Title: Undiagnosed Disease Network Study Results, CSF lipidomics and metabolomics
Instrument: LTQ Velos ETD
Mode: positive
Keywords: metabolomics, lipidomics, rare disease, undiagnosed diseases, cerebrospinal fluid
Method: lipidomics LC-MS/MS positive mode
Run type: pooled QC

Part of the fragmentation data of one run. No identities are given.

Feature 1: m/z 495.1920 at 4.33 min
S, above 40% of base peak | 439.0789
M, 10-40% | 369.1643

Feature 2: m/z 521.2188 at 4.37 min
S, above 40% of base peak | 503.2965 / 504.3248
M, 10-40% | 369.2774 / 407.3781 / 433.2783 / 461.1542 / 465.2134 / 485.2412 / 489.1925 / 502.2893
W, below 10% | 195.1016 / 363.0935 / 393.2306 / 401.2309 / 403.2162 / 409.3329 / 414.1197 / 419.0993 / 445.2910 / 447.3909 / 448.7704 / 451.9455 / 463.3969 / 468.1617 / 477.0588 / 484.5026 / 486.2908 / 509.8664

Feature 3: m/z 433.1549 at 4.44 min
S, above 40% of base peak | 377.0698
M, 10-40% | 321.0402
W, below 10% | 147.0369 / 347.1038 / 377.6937 / 387.1788 / 388.2085

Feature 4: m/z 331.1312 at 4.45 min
S, above 40% of base peak | 175.0164 / 231.0527 / 275.0576
W, below 10% | 83.0864 / 101.0768 / 181.0273 / 227.0016 / 301.0665 / 303.2608 / 313.2496

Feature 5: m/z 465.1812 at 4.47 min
S, above 40% of base peak | 387.1833 / 433.1403
M, 10-40% | 409.1021
W, below 10% | 331.1653 / 377.0362 / 408.1801 / 433.7980

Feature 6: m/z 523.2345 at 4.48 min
S, above 40% of base peak | 465.1617
W, below 10% | 427.4681 / 451.2912 / 463.2290 / 467.1533 / 505.2687 / 511.4322

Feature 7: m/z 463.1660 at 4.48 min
S, above 40% of base peak | 407.1033
M, 10-40% | 275.0089 / 351.0403 / 463.1662

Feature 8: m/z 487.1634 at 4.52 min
S, above 40% of base peak | 431.1527
M, 10-40% | 375.2021 / 425.1451 / 426.2531 / 427.2367 / 469.2555

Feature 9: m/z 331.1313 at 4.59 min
S, above 40% of base peak | 175.0411 / 231.0703 / 275.0817
W, below 10% | 83.0783 / 101.0909 / 181.0218 / 227.1057 / 301.2050 / 313.1757

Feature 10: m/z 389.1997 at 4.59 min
S, above 40% of base peak | 333.1369
M, 10-40% | 332.1352 / 389.1999
W, below 10% | 175.0160 / 176.0194 / 177.0201 / 231.0793 / 232.0822 / 233.0837 / 276.0717 / 277.0731 / 331.1335

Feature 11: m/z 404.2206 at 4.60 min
S, above 40% of base peak | 349.0885 / 387.2761
M, 10-40% | 330.2498 / 368.9427 / 386.1455 / 395.7701
W, below 10% | 123.0536 / 139.1144 / 141.1240 / 151.1396 / 175.1432 / 185.1840 / 195.1975 / 203.2467 / 213.1389 / 227.9228 / 243.1213 / 267.2476 / 269.9093 / 298.1913 / 307.1770 / 314.3080 / 317.1711 / 323.0533 / 341.1590 / 345.2333 / 354.7283 / 372.3420

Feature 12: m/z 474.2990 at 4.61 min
S, above 40% of base peak | 387.1908 / 457.2821
M, 10-40% | 439.2182 / 455.3272 / 456.2551
W, below 10% | 123.0364 / 155.1648 / 255.1159 / 281.0772 / 284.9648 / 326.1173 / 341.2628 / 370.4278 / 384.1885 / 391.3458 / 395.1855 / 397.3962 / 399.3844 / 403.2444 / 411.2098 / 413.1346 / 418.1000 / 421.2004 / 429.2778 / 430.4592 / 437.5037 / 441.4870 / 442.4476

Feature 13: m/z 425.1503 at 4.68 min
S, above 40% of base peak | 365.1340 / 407.2877
M, 10-40% | 195.1115 / 295.0797 / 311.1768 / 323.2083 / 325.2157 / 337.3795 / 367.2260 / 369.1627 / 379.2526 / 389.2785 / 393.3380 / 395.2355 / 406.4161 / 408.3767
W, below 10% | 209.1339 / 214.1624 / 223.1486 / 237.2509 / 245.1583 / 267.1453 / 343.1411 / 351.3029 / 353.3081 / 361.3110 / 382.1399 / 383.1489

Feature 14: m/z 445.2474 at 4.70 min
S, above 40% of base peak | 287.1778 / 313.3627 / 385.2335 / 427.3577 / 429.2203
M, 10-40% | 165.1811 / 234.1331 / 252.9373 / 271.2353 / 283.0873 / 298.0986 / 363.8633 / 382.2130 / 387.0750 / 401.2274 / 404.1616 / 410.0778 / 411.3302 / 413.1701 / 428.3818
W, below 10% | 202.8902 / 237.1461 / 357.3954 / 389.3098 / 417.4776

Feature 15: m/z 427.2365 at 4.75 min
S, above 40% of base peak | 269.2574 / 297.1331 / 315.2159 / 367.0923 / 409.2441 / 410.4336
M, 10-40% | 123.0965 / 181.1033 / 185.1408 / 203.1169 / 209.0323 / 221.0806 / 235.2598 / 239.0185 / 267.1621 / 281.1567 / 295.1447 / 339.2798 / 353.1797 / 369.1936 / 381.3179 / 391.2202 / 395.3066
W, below 10% | 251.2777 / 255.1136 / 309.2240 / 341.3245 / 392.6748

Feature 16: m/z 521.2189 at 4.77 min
S, above 40% of base peak | 303.1670
M, 10-40% | 95.0856 / 219.1756 / 233.0951 / 464.1707 / 465.1659
W, below 10% | 96.8778 / 189.1578 / 371.3759 / 437.4863

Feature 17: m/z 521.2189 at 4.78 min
S, above 40% of base peak | 303.2122 / 461.1361 / 503.2580 / 504.2945
M, 10-40% | 347.1385 / 371.0926 / 433.1624 / 447.2041 / 462.0861 / 463.1635 / 464.0434 / 465.1247 / 489.3495 / 502.5356 / 515.3751
W, below 10% | 170.0040 / 287.0186 / 319.0220 / 365.1447 / 373.0903 / 389.1742 / 448.3078 / 459.3804 / 475.5455 / 477.1385 / 485.1922 / 486.1535 / 512.4633

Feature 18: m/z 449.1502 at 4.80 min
S, above 40% of base peak | 337.0249 / 393.0877 / 449.1502
M, 10-40% | 260.9932
W, below 10% | 147.1173 / 354.1920 / 392.1470

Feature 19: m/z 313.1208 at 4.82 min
S, above 40% of base peak | 83.0537 / 257.0508
M, 10-40% | 174.9937
W, below 10% | 227.0725 / 231.1356 / 239.0369 / 295.1257

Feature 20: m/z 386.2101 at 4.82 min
S, above 40% of base peak | 369.1693
M, 10-40% | 368.2773
W, below 10% | 256.1730 / 301.1815 / 309.3051 / 323.1399 / 326.1250 / 327.0838 / 331.2343 / 351.2445

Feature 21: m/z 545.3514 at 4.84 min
S, above 40% of base peak | 485.1621 / 487.1587 / 489.0996 / 503.2986 / 527.2025 / 528.2181
M, 10-40% | 179.1424 / 353.1514 / 357.1837 / 415.2587 / 423.4095 / 459.2664 / 473.2613 / 482.3543 / 501.2860 / 509.3770 / 510.3943 / 513.4883
W, below 10% | 399.1320 / 447.3008 / 455.2776 / 457.2451 / 463.2156 / 469.0717 / 486.0320 / 498.5016 / 511.4001 / 517.1406

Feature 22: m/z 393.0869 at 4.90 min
S, above 40% of base peak | 337.0566
W, below 10% | 375.2140

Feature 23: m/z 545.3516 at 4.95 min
S, above 40% of base peak | 96.0808
M, 10-40% | 97.0840
W, below 10% | 116.9044 / 117.8422 / 153.8670 / 203.2331 / 245.1449 / 276.7195 / 292.7712 / 357.1521 / 376.2790 / 419.4366 / 528.2989

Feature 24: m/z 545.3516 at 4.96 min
S, above 40% of base peak | 489.1165 / 527.2516
M, 10-40% | 355.1191 / 415.3450 / 450.1738 / 457.2325 / 485.2917 / 487.2161 / 488.0406 / 501.2592 / 503.0603 / 509.2287 / 510.2222 / 513.2965 / 528.3062
W, below 10% | 251.1717 / 353.1360 / 387.2827 / 401.0233 / 419.2375 / 431.1389 / 451.2953 / 459.4046 / 469.5560 / 471.2827 / 478.4124 / 515.2964 / 536.5193

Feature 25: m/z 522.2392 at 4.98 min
S, above 40% of base peak | 449.1166 / 505.0155
M, 10-40% | 466.1538
W, below 10% | 123.1044 / 303.1719 / 448.1931 / 462.1268 / 463.1669 / 464.1321 / 467.2694 / 478.1660 / 487.1965 / 503.5119 / 513.5215

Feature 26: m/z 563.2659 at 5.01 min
S, above 40% of base peak | 507.1672
M, 10-40% | 545.2471 / 563.2697
W, below 10% | 357.0447 / 365.1680 / 393.1151 / 459.1577 / 503.2307 / 505.3127 / 517.3365 / 519.2537 / 528.4017 / 531.1057 / 544.4265 / 546.4385

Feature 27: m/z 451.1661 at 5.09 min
S, above 40% of base peak | 387.1949 / 395.1000 / 433.1418
M, 10-40% | 394.2283
W, below 10% | 331.1758 / 393.1197

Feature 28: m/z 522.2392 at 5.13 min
S, above 40% of base peak | 449.1367 / 505.2773
M, 10-40% | 466.0761 / 504.5471
W, below 10% | 296.9350 / 304.1913 / 310.3758 / 343.7170 / 347.1915 / 348.1323 / 392.3312 / 419.3689 / 422.3459 / 447.1916 / 462.1595 / 463.1885 / 464.3626 / 467.2008 / 469.7228 / 484.8506 / 486.4303 / 487.2971 / 489.9181 / 499.2309 / 503.7781 / 506.8118 / 513.6107 / 514.2994

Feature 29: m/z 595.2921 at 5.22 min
S, above 40% of base peak | 481.1769
M, 10-40% | 425.1152 / 539.2300
W, below 10% | 213.0567 / 595.2869

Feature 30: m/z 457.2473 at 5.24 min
S, above 40% of base peak | 156.1127 / 439.2987
M, 10-40% | 157.1436 / 311.2216 / 327.1544 / 381.2517 / 397.1261 / 399.2478 / 411.2910 / 413.2336 / 421.2422 / 440.3268
W, below 10% | 137.1172 / 197.0912 / 209.1618 / 255.1753 / 267.1364 / 268.9861 / 283.0952 / 309.2247 / 325.2935 / 369.2246 / 371.4034 / 372.1789 / 383.2393 / 398.3442 / 425.3654 / 448.1277

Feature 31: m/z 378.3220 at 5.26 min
S, above 40% of base peak | 361.2217
M, 10-40% | 145.0573 / 289.2066
W, below 10% | 73.0971 / 217.0460

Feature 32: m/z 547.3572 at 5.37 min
S, above 40% of base peak | 487.1487 / 529.2726 / 530.3333
M, 10-40% | 488.1995 / 489.2295 / 490.9985 / 503.0981
W, below 10% | 247.0646 / 341.2412 / 351.1326 / 387.2253 / 403.3608 / 417.3055 / 421.1083 / 431.3222 / 459.3364 / 461.4021 / 462.3575 / 464.9987 / 473.2530 / 475.3293 / 493.8340 / 499.3851 / 509.1272 / 511.4563 / 515.3104 / 537.9982 / 541.3057

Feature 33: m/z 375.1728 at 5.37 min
S, above 40% of base peak | 263.0479 / 319.1106 / 375.1738

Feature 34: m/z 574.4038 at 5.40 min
S, above 40% of base peak | 557.2459 / 565.1877
M, 10-40% | 514.4361 / 556.2886 / 565.8364
W, below 10% | 184.1371 / 321.6718 / 322.3961 / 343.9412 / 366.0274 / 366.9148 / 410.3925 / 444.2767 / 471.1527 / 487.2252 / 489.3217 / 497.2719 / 515.3702 / 516.2924 / 517.1072 / 521.3273 / 527.5189 / 529.7430 / 538.2557 / 539.2874 / 542.2906 / 555.4005 / 566.4939

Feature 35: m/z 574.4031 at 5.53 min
S, above 40% of base peak | 539.2908 / 556.4654 / 557.3562
M, 10-40% | 431.2970 / 471.2448 / 487.3103 / 488.6558 / 512.2947 / 514.1313 / 516.3912 / 538.2676 / 542.3351 / 555.6348 / 565.2932
W, below 10% | 169.1178 / 281.2429 / 293.2000 / 327.0725 / 373.3708 / 407.2022 / 455.3600 / 470.2885 / 479.3835 / 497.1598 / 498.3044 / 504.3732 / 515.1264 / 523.3206

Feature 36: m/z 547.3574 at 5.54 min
S, above 40% of base peak | 487.2946 / 529.3823 / 530.3859
M, 10-40% | 488.3724 / 489.2770 / 538.4313
W, below 10% | 181.1718 / 271.1192 / 343.2180 / 417.1858 / 427.3281 / 431.2994 / 432.3742 / 447.4398 / 455.2102 / 459.3482 / 462.3368 / 464.4336 / 465.2419 / 473.3670 / 485.5613 / 491.1930 / 503.3057 / 510.6600 / 513.4241 / 515.3478 / 528.4921 / 539.1765

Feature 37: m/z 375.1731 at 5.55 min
S, above 40% of base peak | 263.0479 / 319.1106 / 375.1738

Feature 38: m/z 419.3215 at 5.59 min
S, above 40% of base peak | 163.1174 / 191.0904 / 192.0964 / 209.1231
M, 10-40% | 162.1113
W, below 10% | 133.0847 / 134.0909 / 149.0796 / 150.0859 / 190.0842 / 190.1065 / 191.1120 / 208.1169 / 372.3105 / 373.3167

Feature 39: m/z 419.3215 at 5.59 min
S, above 40% of base peak | 209.1434
M, 10-40% | 191.1498 / 192.1455 / 373.3538 / 400.3597 / 401.3273
W, below 10% | 162.2006 / 163.1673 / 190.1289 / 372.4190

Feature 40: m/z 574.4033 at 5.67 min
S, above 40% of base peak | 556.3940 / 557.4554
W, below 10% | 229.1743 / 274.3281 / 309.1362 / 356.6570 / 369.2693 / 399.2650 / 411.4911 / 415.3615 / 416.2475 / 484.4646 / 486.3562 / 487.3482 / 497.4924 / 501.8482 / 502.7224 / 513.4753 / 514.2731 / 515.1423 / 516.1705 / 520.7816 / 525.1290 / 530.2195 / 538.6362 / 539.3211 / 542.3123 / 565.7855

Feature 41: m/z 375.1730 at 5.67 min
S, above 40% of base peak | 263.0479 / 319.1107 / 375.1739

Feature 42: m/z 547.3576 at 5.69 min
S, above 40% of base peak | 487.2902 / 529.4677 / 530.4290 / 538.2426
M, 10-40% | 431.2896 / 475.1576 / 488.3694 / 489.3883 / 538.9479
W, below 10% | 201.1450 / 267.2184 / 280.0519 / 295.2868 / 313.1144 / 331.3430 / 417.3108 / 435.3751 / 459.4298 / 465.3974 / 473.2351 / 491.2650 / 496.5039 / 497.5011 / 503.5151 / 511.3848 / 512.3179 / 515.4326 / 528.5474

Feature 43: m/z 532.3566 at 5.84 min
S, above 40% of base peak | 487.2845 / 515.3384
M, 10-40% | 431.2086
W, below 10% | 487.9685

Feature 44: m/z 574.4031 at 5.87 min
S, above 40% of base peak | 487.3327 / 556.3916 / 557.2812
M, 10-40% | 419.4984 / 431.1794 / 451.4440 / 452.4705 / 455.5160 / 488.3555 / 497.3390 / 513.9603 / 515.1364 / 517.8168 / 521.2064 / 539.3433 / 542.3925 / 555.5522 / 565.8546
W, below 10% | 179.0857 / 340.0499 / 353.2251 / 371.4044 / 443.3629 / 449.2275 / 467.3694 / 480.3452 / 503.1191 / 512.3398

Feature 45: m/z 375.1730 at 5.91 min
S, above 40% of base peak | 263.0481 / 319.1109 / 375.1743
W, below 10% | 320.1152

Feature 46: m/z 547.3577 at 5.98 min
S, above 40% of base peak | 487.2820 / 530.3926
M, 10-40% | 488.3342 / 529.5886
W, below 10% | 341.1972 / 417.2890 / 432.3064 / 485.4985 / 489.3376 / 490.6794 / 503.3167 / 511.3129 / 512.3049 / 517.3377 / 528.8593 / 538.7789

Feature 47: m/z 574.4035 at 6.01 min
S, above 40% of base peak | 480.8747 / 487.3069 / 557.3874
M, 10-40% | 285.3303 / 436.3963 / 467.0822 / 481.6860 / 497.3684 / 498.3694 / 511.4643 / 515.1957 / 517.2111 / 524.9312 / 538.1988 / 542.5274 / 555.8951 / 556.6489 / 565.3637
W, below 10% | 169.1364 / 328.0917 / 338.1920 / 390.3703 / 431.1402 / 433.3406 / 445.2334 / 473.1582 / 499.2849 / 539.4675

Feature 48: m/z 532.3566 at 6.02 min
S, above 40% of base peak | 487.2740
M, 10-40% | 431.2029 / 515.3225

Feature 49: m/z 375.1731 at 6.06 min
S, above 40% of base peak | 263.0478 / 319.1106 / 375.1738

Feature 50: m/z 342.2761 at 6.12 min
S, above 40% of base peak | 132.0964 / 324.2689 / 342.2808
M, 10-40% | 86.0674 / 253.2289 / 296.2513
W, below 10% | 325.0919

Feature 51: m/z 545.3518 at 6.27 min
S, above 40% of base peak | 527.3890 / 545.3511
M, 10-40% | 184.1260 / 485.3093 / 487.3117 / 528.4386
W, below 10% | 185.2122 / 345.2088 / 355.2482 / 357.3093 / 371.3327 / 385.1378 / 405.3467 / 413.3458 / 415.1635 / 425.2034 / 457.2389 / 469.4669 / 471.3275 / 478.4046 / 486.2908 / 501.3334 / 503.2667 / 509.2599 / 510.4526 / 513.3323 / 526.4214 / 536.1259
